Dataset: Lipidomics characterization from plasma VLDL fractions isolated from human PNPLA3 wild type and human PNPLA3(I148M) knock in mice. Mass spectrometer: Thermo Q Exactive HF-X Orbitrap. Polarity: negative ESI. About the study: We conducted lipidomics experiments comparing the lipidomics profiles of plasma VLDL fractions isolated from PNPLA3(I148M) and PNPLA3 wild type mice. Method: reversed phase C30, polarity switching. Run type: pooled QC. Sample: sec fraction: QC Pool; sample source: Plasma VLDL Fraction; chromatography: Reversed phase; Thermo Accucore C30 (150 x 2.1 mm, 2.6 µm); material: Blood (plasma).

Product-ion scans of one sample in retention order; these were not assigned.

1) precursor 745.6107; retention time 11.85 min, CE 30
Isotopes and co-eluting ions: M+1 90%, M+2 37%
dominant, >50%: [61.987 / 65.908 / 87.935 / 111.027 / 197.197 / 364.250 / 697.132 / 699.599]

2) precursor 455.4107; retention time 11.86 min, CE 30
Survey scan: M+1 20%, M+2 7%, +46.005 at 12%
dominant, >50%: [455.410]
minor, 5-20%: [59.013 / 63.921 / 76.911 / 108.063 / 240.241 / 292.019 / 411.383 / 452.104]

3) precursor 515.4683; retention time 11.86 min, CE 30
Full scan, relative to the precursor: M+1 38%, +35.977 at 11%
dominant, >50%: [55.086 / 78.102 / 134.865 / 165.912 / 243.841 / 381.174]

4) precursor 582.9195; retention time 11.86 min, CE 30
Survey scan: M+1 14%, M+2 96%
dominant, >50%: [53.069 / 55.944 / 115.920 / 118.111 / 188.193 / 234.784 / 252.041 / 466.072]

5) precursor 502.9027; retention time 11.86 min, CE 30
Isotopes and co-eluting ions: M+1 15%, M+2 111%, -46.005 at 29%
dominant, >50%: [210.813]
minor, 5-20%: [51.027 / 64.936 / 90.019 / 135.083 / 186.040 / 215.197 / 285.210 / 310.080 / 399.745]

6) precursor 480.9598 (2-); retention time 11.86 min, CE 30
dominant, >50%: [302.603 / 451.453]
major, 20-50%: [72.473 / 74.718 / 409.311 / 551.392 / 619.733 / 796.897]
minor, 5-20%: [70.610 / 87.136 / 130.973 / 131.543 / 145.871 / 149.436 / 153.011 / 175.587 / 333.134]

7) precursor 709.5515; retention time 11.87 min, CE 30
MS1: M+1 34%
dominant, >50%: [288.293]
major, 20-50%: [210.756 / 241.217]
minor, 5-20%: [117.135 / 152.869 / 162.122 / 210.764 / 212.016 / 234.885 / 264.818 / 322.368 / 442.990 / 460.434 / 556.620 / 603.060 / 684.366 / 689.809]
trace, <5%: [80.885]

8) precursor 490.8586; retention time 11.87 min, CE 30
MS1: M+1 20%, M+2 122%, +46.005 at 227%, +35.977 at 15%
dominant, >50%: [103.996 / 323.358 / 360.394 / 468.327]

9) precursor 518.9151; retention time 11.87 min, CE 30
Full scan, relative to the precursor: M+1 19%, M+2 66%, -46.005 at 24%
dominant, >50%: [59.968 / 155.072 / 167.005 / 182.062 / 195.064]

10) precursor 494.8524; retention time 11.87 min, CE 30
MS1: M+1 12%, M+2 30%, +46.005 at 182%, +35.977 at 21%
dominant, >50%: [59.013]
major, 20-50%: [54.941 / 69.086 / 71.992 / 99.980 / 110.902 / 164.904 / 423.910 / 440.326 / 451.456]

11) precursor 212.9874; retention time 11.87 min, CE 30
dominant, >50%: [128.009 / 168.989]
minor, 5-20%: [112.985 / 118.923 / 152.986 / 169.122]
trace, <5%: [124.101 / 190.806 / 202.887]

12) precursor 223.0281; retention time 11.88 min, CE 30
dominant, >50%: [223.028]
trace, <5%: [212.814 / 212.826]

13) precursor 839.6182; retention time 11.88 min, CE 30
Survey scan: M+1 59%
dominant, >50%: [100.933 / 115.920 / 158.975 / 214.865]
minor, 5-20%: [88.904 / 105.103 / 139.006 / 180.009 / 525.063 / 607.440]

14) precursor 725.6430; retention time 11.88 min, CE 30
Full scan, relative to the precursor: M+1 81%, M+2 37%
dominant, >50%: [105.135 / 140.824 / 167.082 / 222.801 / 251.006 / 320.168 / 329.021 / 388.436 / 395.012 / 427.740 / 511.765 / 588.426 / 603.462]

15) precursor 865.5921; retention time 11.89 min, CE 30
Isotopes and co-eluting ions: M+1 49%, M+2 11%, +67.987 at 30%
dominant, >50%: [112.985]
minor, 5-20%: [210.945 / 210.958]
trace, <5%: [245.796 / 287.019 / 352.191 / 789.887 / 795.213]

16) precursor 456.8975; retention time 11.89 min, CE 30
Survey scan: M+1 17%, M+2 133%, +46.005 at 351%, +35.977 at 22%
dominant, >50%: [80.991 / 194.079 / 224.818 / 432.865 / 436.250]

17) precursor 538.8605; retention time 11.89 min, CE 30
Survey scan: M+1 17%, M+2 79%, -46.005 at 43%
dominant, >50%: [59.013 / 91.021 / 154.181 / 229.178 / 315.886 / 336.073]

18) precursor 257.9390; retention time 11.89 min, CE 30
dominant, >50%: [257.939]
minor, 5-20%: [128.009]
trace, <5%: [105.877 / 162.185]

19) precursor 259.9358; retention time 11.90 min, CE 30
dominant, >50%: [259.936]
minor, 5-20%: [50.059 / 88.920 / 89.122 / 120.119 / 177.805 / 184.788]

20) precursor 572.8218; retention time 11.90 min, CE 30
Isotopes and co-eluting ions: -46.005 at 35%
dominant, >50%: [103.131 / 146.042 / 397.443 / 510.733]

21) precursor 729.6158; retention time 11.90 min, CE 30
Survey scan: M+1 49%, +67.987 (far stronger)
dominant, >50%: [62.011 / 81.040 / 133.065 / 221.809 / 233.786 / 249.894 / 465.674 / 559.450 / 701.110 / 701.168]

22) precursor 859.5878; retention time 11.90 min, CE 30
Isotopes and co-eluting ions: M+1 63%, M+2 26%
dominant, >50%: [100.933 / 115.920 / 158.975 / 210.235]
minor, 5-20%: [126.872 / 145.837 / 157.054 / 229.260 / 239.829 / 316.104 / 657.242 / 713.590 / 771.057 / 821.477 / 855.802]

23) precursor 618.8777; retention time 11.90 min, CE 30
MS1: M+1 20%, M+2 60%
dominant, >50%: [212.969]
major, 20-50%: [286.092 / 382.209 / 473.834]
minor, 5-20%: [210.240 / 261.963 / 364.217 / 372.024 / 396.250 / 415.705 / 487.286]

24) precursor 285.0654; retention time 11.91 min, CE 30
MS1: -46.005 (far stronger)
dominant, >50%: [223.028]
minor, 5-20%: [69.976 / 123.925 / 191.199 / 225.007]

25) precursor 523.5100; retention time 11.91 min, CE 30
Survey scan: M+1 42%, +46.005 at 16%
dominant, >50%: [59.013 / 523.508]
major, 20-50%: [50.027 / 62.975 / 66.968 / 86.934 / 110.151 / 141.853 / 389.783 / 485.264]

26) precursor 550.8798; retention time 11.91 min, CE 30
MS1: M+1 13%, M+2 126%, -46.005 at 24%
dominant, >50%: [78.086 / 159.184 / 176.127 / 212.144]

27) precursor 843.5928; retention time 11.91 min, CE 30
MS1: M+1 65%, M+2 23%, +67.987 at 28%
dominant, >50%: [100.933 / 115.920 / 158.975 / 214.828]
minor, 5-20%: [76.893 / 143.093 / 375.308 / 424.259 / 449.441]

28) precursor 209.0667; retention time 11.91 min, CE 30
dominant, >50%: [149.009]
minor, 5-20%: [100.069 / 128.976 / 143.096 / 149.994 / 167.020 / 167.065 / 175.964 / 209.066]

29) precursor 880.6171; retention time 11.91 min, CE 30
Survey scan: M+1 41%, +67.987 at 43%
dominant, >50%: [128.009]
minor, 5-20%: [171.105 / 575.017 / 600.857]
trace, <5%: [80.115 / 146.959 / 162.193 / 186.840 / 317.380 / 515.770 / 618.633]

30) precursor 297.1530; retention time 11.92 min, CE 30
dominant, >50%: [297.153]
minor, 5-20%: [149.009 / 212.123 / 264.985 / 281.015]
trace, <5%: [172.118 / 184.811 / 188.210 / 201.910 / 212.113 / 232.925 / 242.280]

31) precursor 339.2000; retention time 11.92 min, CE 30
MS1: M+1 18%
dominant, >50%: [210.618 / 339.200]
minor, 5-20%: [145.144 / 210.598 / 210.606 / 302.606]
trace, <5%: [58.203 / 66.368 / 81.860 / 117.243 / 129.234 / 209.528 / 282.475]

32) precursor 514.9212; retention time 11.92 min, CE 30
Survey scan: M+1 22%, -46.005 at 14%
dominant, >50%: [213.077]
minor, 5-20%: [52.063 / 101.075 / 138.074 / 156.827 / 221.954 / 382.264 / 396.356 / 402.848 / 475.808 / 505.691]

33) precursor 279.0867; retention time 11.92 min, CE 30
dominant, >50%: [128.009]
minor, 5-20%: [77.952 / 114.964 / 162.198 / 169.914 / 213.057 / 213.081 / 215.115 / 232.925 / 243.110]

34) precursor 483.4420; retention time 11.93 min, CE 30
dominant, >50%: [210.239]
major, 20-50%: [483.442]
minor, 5-20%: [50.022 / 88.923 / 113.896 / 170.051 / 179.154 / 188.866 / 219.873 / 238.059 / 286.769 / 293.026 / 460.209]
trace, <5%: [124.124]

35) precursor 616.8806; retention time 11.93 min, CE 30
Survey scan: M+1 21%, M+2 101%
dominant, >50%: [214.759 / 214.771]
major, 20-50%: [62.087 / 68.889 / 76.088 / 99.013 / 146.149 / 150.122 / 151.049 / 204.929 / 449.043]

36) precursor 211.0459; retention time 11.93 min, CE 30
dominant, >50%: [112.985 / 150.988 / 167.107]
major, 20-50%: [60.902 / 137.027]

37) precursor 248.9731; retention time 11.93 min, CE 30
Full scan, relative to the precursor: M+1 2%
dominant, >50%: [248.973]
trace, <5%: [210.791]

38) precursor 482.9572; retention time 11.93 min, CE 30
dominant, >50%: [210.765 / 210.778]
minor, 5-20%: [59.013 / 62.890 / 128.938 / 140.024 / 219.214 / 262.165 / 293.872 / 381.415 / 413.470]

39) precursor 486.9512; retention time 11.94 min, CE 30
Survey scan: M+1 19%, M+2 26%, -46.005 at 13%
dominant, >50%: [210.201]
minor, 5-20%: [61.052 / 69.891 / 165.144 / 210.214 / 294.118]

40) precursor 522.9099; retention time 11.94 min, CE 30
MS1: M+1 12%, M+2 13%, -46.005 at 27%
dominant, >50%: [82.105 / 125.932 / 134.122 / 394.364]
